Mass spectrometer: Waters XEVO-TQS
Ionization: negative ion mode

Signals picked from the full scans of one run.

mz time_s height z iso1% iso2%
450.814 42 3.7e7 - - -
451.134 42 3.7e7 - - -
451.326 42 3.6e7 - - -
450.942 42 3.5e7 - - -
452.926 42 3.4e7 - - -
240.714 42 3.2e7 - - -
451.390 42 3.0e7 - - -
255.182 45 1.3e8 - - -
274.836 47 2.6e7 - - -
217.347 47 1.3e7 - - -
178.678 53 2.2e7 - - -
719.527 55 1.3e8 - - -
719.143 55 1.3e8 - - -
718.951 55 1.3e8 - - -
719.207 55 1.3e8 - - -
719.271 55 1.3e8 - - -
719.079 55 1.3e8 - - -
719.335 55 1.3e8 - - -
719.399 55 1.3e8 - - -
719.015 55 1.3e8 - - -
719.463 55 1.3e8 - - -
62.027 55 5.4e7 - - -
61.963 55 5.4e7 - - -
61.899 55 5.4e7 - - -
61.835 55 5.2e7 - - -
61.707 55 4.9e7 - - -
61.771 55 4.7e7 - - -
62.219 55 3.8e7 - - -
178.806 55 2.7e7 - - -
178.934 55 2.6e7 - - -
179.126 55 2.4e7 - - -
179.254 55 2.3e7 - - -
179.190 55 2.3e7 - - -
178.742 55 2.3e7 - - -
178.614 55 1.8e7 - - -
179.318 55 1.7e7 - - -
61.451 55 1.6e7 - - -
178.550 55 1.6e7 - - -
179.382 55 1.2e7 - - -
178.486 55 1.0e7 - - -
